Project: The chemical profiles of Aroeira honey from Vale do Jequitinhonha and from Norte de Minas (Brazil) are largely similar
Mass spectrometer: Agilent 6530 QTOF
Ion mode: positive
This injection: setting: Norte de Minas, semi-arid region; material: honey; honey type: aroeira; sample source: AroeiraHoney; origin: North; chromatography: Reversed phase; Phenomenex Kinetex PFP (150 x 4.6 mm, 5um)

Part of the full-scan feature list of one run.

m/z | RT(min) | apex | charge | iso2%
319.062 | 2.85 | 1.1e3 | - | -
127.070 | 2.85 | 1.1e3 | - | -
112.996 | 2.85 | 1.1e3 | - | -
358.148 | 2.85 | 1.1e3 | - | -
298.117 | 2.85 | 1.0e3 | - | -
274.128 | 2.86 | 2.6e3 | - | -
279.073 | 2.86 | 2.4e3 | - | -
411.092 | 2.86 | 1.7e3 | - | -
129.053 | 2.86 | 1.6e3 | - | -
204.087 | 2.86 | 1.2e3 | - | -
129.011 | 2.86 | 1.1e3 | - | -
374.169 | 2.86 | 1.1e3 | - | -
354.115 | 2.86 | 1.1e3 | - | -
234.146 | 2.86 | 1.1e3 | - | -
288.078 | 2.86 | 1.1e3 | - | -
100.958 | 2.86 | 1.0e3 | - | -
432.154 | 2.86 | 1.0e3 | - | -
451.031 | 2.87 | 1.9e3 | - | -
171.025 | 2.87 | 1.9e3 | - | -
390.140 | 2.87 | 1.6e3 | - | -
289.050 | 2.87 | 1.2e3 | - | -
449.073 | 2.87 | 1.1e3 | - | -
175.017 | 2.87 | 9.9e2 | - | -
348.165 | 2.87 | 9.6e2 | - | -
114.948 | 2.88 | 3.2e3 | - | -
276.145 | 2.88 | 1.4e3 | - | -
154.049 | 2.88 | 1.3e3 | - | -
388.177 | 2.88 | 1.0e3 | - | -
182.965 | 2.88 | 9.9e2 | - | -
284.997 | 2.88 | 9.8e2 | - | -
301.017 | 2.88 | 9.7e2 | - | -
289.092 | 2.89 | 4.1e3 | - | -
462.160 | 2.89 | 2.0e3 | - | -
437.057 | 2.89 | 1.7e3 | - | -
215.019 | 2.89 | 1.7e3 | - | -
113.963 | 2.89 | 1.5e3 | - | -
189.013 | 2.89 | 1.4e3 | - | -
481.150 | 2.89 | 1.2e3 | - | -
332.135 | 2.89 | 1.2e3 | - | -
318.135 | 2.89 | 1.1e3 | - | -
